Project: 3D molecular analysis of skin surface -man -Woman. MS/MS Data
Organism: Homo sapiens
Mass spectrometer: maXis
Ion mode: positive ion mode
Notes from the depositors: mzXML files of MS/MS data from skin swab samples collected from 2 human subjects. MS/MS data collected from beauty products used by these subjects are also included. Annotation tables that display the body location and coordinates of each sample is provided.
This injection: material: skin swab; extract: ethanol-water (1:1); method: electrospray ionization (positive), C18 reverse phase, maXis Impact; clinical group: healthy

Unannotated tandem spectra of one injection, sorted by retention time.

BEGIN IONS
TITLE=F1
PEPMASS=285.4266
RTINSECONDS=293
136.119 872
171.036 634
196.001 745
219.217 634
223.087 714
224.132 793
224.970 650
235.118 745
240.229 840
247.233 619
268.291 666
280.149 999
283.158 777
283.195 571
END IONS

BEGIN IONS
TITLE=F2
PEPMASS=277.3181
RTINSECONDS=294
95.072 749
123.116 999
171.135 765
184.089 882
188.970 999
202.101 832
206.970 732
217.075 666
219.135 716
224.048 782
242.898 866
250.256 799
275.110 932
275.156 749
END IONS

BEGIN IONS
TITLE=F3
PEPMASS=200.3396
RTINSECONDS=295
111.084 824
114.837 754
116.947 140
134.853 666
157.135 912
158.019 999
158.037 351
159.966 386
169.077 754
184.148 579
196.140 245
END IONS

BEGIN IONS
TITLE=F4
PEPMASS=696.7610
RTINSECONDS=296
131.085 423
159.114 480
171.135 999
212.157 471
346.041 432
351.254 403
481.270 423
493.278 423
498.467 461
552.299 442
655.133 490
674.910 490
693.886 932
694.409 711
END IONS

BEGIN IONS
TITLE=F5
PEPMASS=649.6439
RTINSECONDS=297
120.125 706
127.113 554
155.069 999
166.086 565
173.082 695
209.076 575
210.084 597
430.259 630
485.233 749
500.294 575
568.341 641
616.317 793
625.624 684
647.369 597
END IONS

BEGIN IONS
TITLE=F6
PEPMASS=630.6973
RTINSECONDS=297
224.773 548
265.162 500
337.182 539
338.689 509
338.872 509
502.562 539
518.260 539
589.815 548
590.980 489
608.851 509
617.251 489
627.273 999
627.350 705
627.836 676
END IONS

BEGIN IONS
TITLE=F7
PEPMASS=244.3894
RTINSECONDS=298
78.103 387
127.023 548
128.939 677
158.986 999
160.954 709
171.031 789
171.122 951
177.010 709
228.180 709
END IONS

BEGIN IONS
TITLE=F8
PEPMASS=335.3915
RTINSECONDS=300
98.976 721
105.034 671
137.094 671
151.008 753
165.082 671
243.059 901
259.163 671
267.256 753
292.005 819
292.161 737
301.119 852
316.999 704
333.153 704
333.200 999
END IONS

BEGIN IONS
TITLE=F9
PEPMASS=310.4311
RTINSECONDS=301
95.963 113
160.132 999
200.858 754
219.067 848
258.126 641
269.207 641
285.042 716
291.189 678
295.176 641
END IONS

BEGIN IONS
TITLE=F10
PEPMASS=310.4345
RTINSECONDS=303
136.059 492
138.097 523
155.106 888
176.075 999
182.895 555
205.116 539
209.039 460
230.241 571
237.115 729
263.870 523
299.082 587
308.124 618
308.180 809
END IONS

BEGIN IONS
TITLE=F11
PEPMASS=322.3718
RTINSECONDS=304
99.014 174
102.896 243
140.037 999
141.039 211
142.032 202
149.104 220
151.106 197
183.030 170
183.167 220
240.232 188
251.144 220
266.986 170
267.155 215
289.217 202
END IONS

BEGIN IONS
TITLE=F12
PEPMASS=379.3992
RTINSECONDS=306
113.053 355
121.100 392
149.090 448
171.142 420
193.117 374
211.132 383
231.078 364
350.169 486
359.215 420
359.273 439
361.156 364
372.163 448
377.182 411
377.226 999
END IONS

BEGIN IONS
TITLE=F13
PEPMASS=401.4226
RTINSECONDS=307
109.063 841
158.047 571
171.140 761
177.076 904
213.085 634
215.150 714
279.054 650
290.155 999
315.153 650
361.160 666
363.675 698
377.120 603
390.227 793
398.720 650
END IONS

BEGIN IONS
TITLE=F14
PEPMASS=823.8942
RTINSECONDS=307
281.002 729
306.983 999
372.171 650
394.227 650
477.277 587
478.188 619
517.114 809
556.792 698
617.216 714
637.967 777
682.031 745
745.884 714
819.421 666
820.476 587
END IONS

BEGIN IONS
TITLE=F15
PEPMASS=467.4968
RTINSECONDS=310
157.100 908
171.136 799
193.095 763
260.102 999
263.157 872
271.196 872
315.142 763
352.198 781
411.192 890
448.316 726
453.263 799
456.782 962
464.244 726
465.778 781
END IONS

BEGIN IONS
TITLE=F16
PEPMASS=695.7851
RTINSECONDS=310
233.012 661
307.984 661
331.202 676
357.201 676
409.310 789
409.781 838
448.923 644
541.137 709
571.647 725
586.163 692
609.170 661
611.526 999
615.675 676
693.398 644
END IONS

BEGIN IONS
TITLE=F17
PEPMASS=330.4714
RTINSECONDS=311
98.040 470
99.041 326
115.031 340
123.123 449
211.205 376
237.124 369
242.978 405
264.271 340
272.699 311
292.257 326
294.280 999
312.289 333
324.153 456
328.206 333
END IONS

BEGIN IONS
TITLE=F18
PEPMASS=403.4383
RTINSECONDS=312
132.985 523
167.142 453
171.132 453
216.099 581
221.118 534
227.126 511
289.169 476
319.217 500
383.710 511
384.303 662
385.232 708
401.199 999
401.267 488
401.717 523
END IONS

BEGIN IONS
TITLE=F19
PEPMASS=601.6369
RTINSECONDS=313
121.049 512
163.112 487
168.113 503
169.087 414
227.127 707
251.119 439
261.137 495
379.136 552
381.095 406
415.236 455
583.309 999
585.093 414
585.318 731
588.323 447
END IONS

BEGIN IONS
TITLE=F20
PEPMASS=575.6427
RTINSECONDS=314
137.098 213
146.966 226
171.105 213
227.126 546
377.232 205
387.234 999
387.296 205
415.230 632
416.238 500
539.326 329
556.357 269
557.055 243
557.329 367
573.300 393
END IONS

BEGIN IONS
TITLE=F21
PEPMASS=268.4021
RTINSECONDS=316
135.095 917
166.114 475
221.110 377
231.105 639
238.256 491
243.112 999
251.081 278
251.236 491
266.112 721
END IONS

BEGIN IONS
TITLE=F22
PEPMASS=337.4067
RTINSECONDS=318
127.073 912
189.022 695
234.917 565
247.046 760
252.205 695
258.993 999
271.042 521
275.113 673
275.906 760
295.172 825
335.172 717
335.218 717
END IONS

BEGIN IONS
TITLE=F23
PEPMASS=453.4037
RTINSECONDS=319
123.019 842
123.081 705
138.142 862
293.060 744
293.237 803
352.291 686
361.005 842
378.079 999
389.182 979
393.224 666
394.290 725
413.253 823
437.234 705
451.260 666
END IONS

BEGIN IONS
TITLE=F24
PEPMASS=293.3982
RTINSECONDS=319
154.871 419
158.117 342
160.032 247
160.133 999
161.136 304
179.041 295
256.868 228
273.163 380
273.215 314
275.037 333
289.918 304
END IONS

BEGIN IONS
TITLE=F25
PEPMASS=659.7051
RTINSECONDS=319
199.170 243
228.132 224
248.114 229
415.233 219
437.187 999
466.190 247
482.270 252
485.316 233
549.515 233
550.551 261
629.273 238
641.355 331
642.393 247
657.271 233
END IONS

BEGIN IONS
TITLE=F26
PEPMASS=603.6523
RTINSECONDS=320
227.128 664
397.219 947
398.225 237
399.225 246
415.231 999
416.234 867
453.165 184
567.316 753
569.314 203
584.002 188
585.327 529
585.370 206
586.328 203
600.862 240
END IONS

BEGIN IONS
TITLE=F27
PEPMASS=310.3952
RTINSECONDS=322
128.057 309
167.101 799
189.126 745
195.138 854
201.979 999
258.859 672
259.154 272
268.256 527
269.865 200
273.179 509
294.285 999
END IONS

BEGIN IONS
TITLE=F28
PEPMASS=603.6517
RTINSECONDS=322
227.122 940
260.250 529
288.250 500
379.214 519
397.223 940
398.238 539
415.230 833
416.228 999
417.267 509
560.796 480
567.326 715
578.983 558
585.317 509
600.834 754
END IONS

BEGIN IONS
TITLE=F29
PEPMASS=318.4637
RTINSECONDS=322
145.046 202
150.981 158
171.104 224
208.809 92
227.056 185
232.096 136
277.064 128
279.228 180
282.288 136
282.322 185
299.152 150
300.289 128
301.147 180
316.322 999
END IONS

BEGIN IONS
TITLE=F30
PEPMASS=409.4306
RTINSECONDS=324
155.108 984
177.055 890
259.128 687
266.066 640
327.951 609
338.213 562
340.680 656
347.976 484
351.201 531
367.179 562
369.107 640
371.155 484
393.086 484
407.236 999
END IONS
